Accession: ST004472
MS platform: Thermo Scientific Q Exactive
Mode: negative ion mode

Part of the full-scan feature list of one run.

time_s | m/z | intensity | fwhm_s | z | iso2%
331 | 220.971 | 4.1e4 | 64 | - | -
331 | 240.054 | 4.1e4 | 18 | - | -
332 | 128.999 | 3.4e5 | 25 | - | -
332 | 136.891 | 2.7e5 | 19 | - | -
332 | 135.894 | 9.7e4 | 18 | - | -
332 | 171.832 | 9.3e4 | 28 | - | -
332 | 207.047 | 7.3e4 | 27 | - | -
332 | 150.886 | 4.9e4 | 24 | - | -
334 | 329.922 | 1.3e5 | 22 | - | -
334 | 144.035 | 9.5e4 | 48 | - | -
334 | 97.965 | 5.1e4 | 25 | - | -
334 | 214.027 | 4.9e4 | 69 | - | -
334 | 132.900 | 4.7e4 | 21 | - | -
335 | 118.001 | 1.2e5 | 58 | - | -
335 | 146.032 | 7.0e4 | 37 | - | -
335 | 174.964 | 5.8e4 | 52 | - | -
335 | 158.126 | 4.4e4 | 24 | - | -
341 | 116.004 | 2.1e5 | 58 | - | -
341 | 169.007 | 9.8e4 | 69 | - | -
341 | 171.004 | 9.5e4 | 98 | - | -
344 | 170.050 | 6.0e4 | 100 | - | -
344 | 162.866 | 4.4e4 | 98 | - | -
347 | 160.867 | 7.6e4 | 101 | - | -
350 | 158.126 | 4.3e4 | 42 | - | -
353 | 222.010 | 1.0e5 | 66 | - | -
353 | 235.120 | 4.5e4 | 28 | - | -
354 | 248.973 | 6.7e4 | 116 | - | -
354 | 226.004 | 6.7e4 | 56 | - | -
356 | 158.871 | 1.6e5 | 88 | - | -
356 | 224.007 | 1.4e5 | 68 | - | -
356 | 160.869 | 4.2e4 | 88 | - | -
359 | 301.107 | 1.1e5 | 33 | - | -
363 | 123.949 | 2.6e5 | 25 | - | -
366 | 106.041 | 7.7e4 | 6 | - | -
366 | 157.998 | 5.1e4 | 24 | - | -
368 | 335.125 | 6.9e4 | 22 | - | -
369 | 236.033 | 4.5e4 | 27 | - | -
371 | 371.101 | 4.5e4 | 21 | - | -
380 | 123.949 | 3.6e5 | 16 | - | -
384 | 168.137 | 9.9e4 | 10 | - | -
